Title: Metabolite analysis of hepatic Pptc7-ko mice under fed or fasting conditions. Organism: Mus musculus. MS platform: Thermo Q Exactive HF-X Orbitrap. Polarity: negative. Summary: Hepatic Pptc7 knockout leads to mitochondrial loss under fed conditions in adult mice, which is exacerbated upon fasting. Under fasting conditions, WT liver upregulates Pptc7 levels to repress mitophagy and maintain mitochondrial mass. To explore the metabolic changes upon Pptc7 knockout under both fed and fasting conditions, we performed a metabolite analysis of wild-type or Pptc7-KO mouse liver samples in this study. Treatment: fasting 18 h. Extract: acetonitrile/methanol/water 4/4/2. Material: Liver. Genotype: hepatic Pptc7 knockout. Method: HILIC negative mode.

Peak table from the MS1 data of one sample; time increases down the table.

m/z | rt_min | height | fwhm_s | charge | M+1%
209.934 | 10.50 | 6.3e5 | 24 | - | -
210.931 | 10.51 | 2.6e6 | 24 | - | -
336.898 | 10.51 | 2.5e6 | 25 | - | -
286.912 | 10.51 | 2.4e6 | 13 | - | -
234.921 | 10.51 | 2.3e6 | 15 | - | -
430.835 | 10.51 | 1.7e6 | 13 | 1 | 37
293.891 | 10.51 | 1.5e6 | 14 | - | -
311.901 | 10.51 | 1.3e6 | 21 | - | -
170.045 | 10.51 | 9.4e5 | 3 | - | -
198.040 | 10.51 | 7.8e5 | 4 | - | -
130.956 | 10.51 | 6.5e5 | 31 | - | -
382.075 | 10.52 | 4.1e6 | 4 | 1 | 15
396.865 | 10.52 | 6.6e5 | 11 | 1 | 29
233.978 | 10.52 | 6.4e5 | 25 | - | -
210.038 | 10.53 | 1.0e6 | 4 | - | -
199.022 | 10.54 | 8.9e5 | 7 | - | -
216.944 | 10.54 | 8.4e5 | 3 | - | -
102.055 | 10.55 | 4.0e6 | 6 | - | -
117.099 | 10.55 | 2.0e6 | 5 | - | -
287.981 | 10.55 | 1.6e6 | 4 | 1 | 11
117.041 | 10.55 | 1.1e6 | 7 | - | -
154.876 | 10.55 | 8.0e5 | 12 | - | -
99.044 | 10.55 | 7.0e5 | 6 | - | -
439.999 | 10.55 | 6.2e5 | 4 | - | -
170.045 | 10.56 | 3.1e6 | 4 | 1 | 9
414.546 | 10.56 | 2.7e6 | 3 | 2 | 36
227.023 | 10.56 | 2.2e6 | 4 | - | -
146.045 | 10.56 | 1.8e6 | 5 | - | -
382.100 | 10.56 | 1.4e6 | 5 | 1 | 19
808.119 | 10.56 | 1.3e6 | 3 | 1 | 21
100.076 | 10.56 | 1.2e6 | 4 | - | -
433.539 | 10.56 | 1.1e6 | 3 | 2 | 39
273.109 | 10.56 | 9.8e5 | 4 | - | -
302.099 | 10.56 | 6.1e5 | 5 | - | -
518.100 | 10.57 | 1.6e6 | 3 | 2 | 41
171.077 | 10.57 | 1.4e6 | 5 | - | -
265.068 | 10.57 | 7.4e5 | 4 | - | -
231.098 | 10.58 | 2.4e6 | 5 | 1 | 12
150.033 | 10.58 | 1.7e6 | 4 | - | -
192.051 | 10.58 | 1.1e6 | 6 | - | -
291.077 | 10.58 | 1.7e6 | 4 | - | -
242.051 | 10.58 | 1.7e6 | 3 | - | -
143.034 | 10.58 | 1.6e6 | 6 | - | -
113.023 | 10.58 | 1.5e6 | 7 | - | -
457.170 | 10.58 | 1.4e6 | 4 | 1 | 30
169.007 | 10.58 | 1.4e6 | 4 | - | -
136.891 | 10.58 | 1.4e6 | 12 | - | -
215.032 | 10.58 | 1.3e6 | 4 | - | -
346.108 | 10.58 | 7.9e5 | 3 | - | -
265.019 | 10.58 | 7.2e5 | 5 | - | -
79.956 | 10.59 | 2.3e6 | 2 | - | -
130.050 | 10.59 | 1.8e6 | 4 | - | -
168.980 | 10.59 | 1.6e6 | 5 | - | -
517.208 | 10.59 | 6.2e5 | 4 | - | -
134.894 | 10.61 | 3.8e6 | 8 | - | -
281.977 | 10.61 | 1.8e6 | 5 | - | -
146.913 | 10.61 | 1.7e6 | 5 | - | -
147.143 | 10.61 | 1.1e6 | 2 | - | -
287.803 | 10.61 | 9.6e5 | 3 | - | -
288.433 | 10.61 | 7.0e5 | 3 | - | -
190.015 | 10.61 | 6.4e5 | 4 | - | -
84.950 | 10.62 | 5.9e6 | 10 | - | -
101.023 | 10.62 | 4.9e6 | 5 | - | -
310.102 | 10.62 | 2.4e6 | 5 | 1 | 16
321.049 | 10.62 | 1.5e6 | 4 | - | -
165.040 | 10.62 | 9.9e5 | 5 | - | -
399.026 | 10.62 | 9.0e5 | 4 | - | -
244.130 | 10.62 | 9.0e5 | 4 | - | -
226.119 | 10.62 | 7.9e5 | 4 | - | -
175.060 | 10.62 | 7.3e5 | 6 | - | -
137.986 | 10.62 | 7.1e5 | 4 | - | -
481.050 | 10.62 | 3.8e6 | 3 | 1 | 21
195.905 | 10.62 | 3.1e6 | 3 | - | -
270.109 | 10.62 | 2.9e6 | 4 | - | -
191.019 | 10.62 | 2.3e6 | 5 | - | -
87.008 | 10.62 | 1.9e6 | 7 | - | -
75.008 | 10.62 | 1.6e6 | 4 | - | -
152.985 | 10.62 | 1.2e6 | 4 | - | -
192.911 | 10.62 | 1.1e6 | 3 | - | -
358.097 | 10.62 | 1.1e6 | 3 | - | -
348.087 | 10.62 | 1.1e6 | 5 | - | -
196.903 | 10.62 | 8.9e5 | 3 | - | -
305.070 | 10.62 | 7.3e5 | 3 | - | -
273.038 | 10.63 | 6.0e6 | 4 | 1 | 9
85.028 | 10.63 | 5.2e6 | 4 | - | -
560.079 | 10.63 | 4.8e6 | 3 | 1 | 19
207.014 | 10.63 | 4.3e6 | 3 | 1 | 7
202.978 | 10.63 | 3.0e6 | 3 | - | -
388.045 | 10.63 | 2.8e6 | 3 | 1 | 25
328.981 | 10.63 | 2.8e6 | 3 | 1 | 11
580.046 | 10.63 | 2.3e6 | 4 | 1 | 16
250.007 | 10.63 | 2.0e6 | 3 | - | -
246.955 | 10.63 | 1.5e6 | 4 | - | -
392.565 | 10.63 | 1.4e6 | 3 | 2 | 30
305.044 | 10.63 | 1.4e6 | 5 | - | -
636.042 | 10.63 | 1.4e6 | 3 | - | -
163.024 | 10.63 | 1.1e6 | 6 | - | -
152.001 | 10.63 | 9.2e5 | 4 | - | -
337.023 | 10.63 | 8.1e5 | 3 | - | -
207.050 | 10.63 | 8.0e5 | 3 | - | -
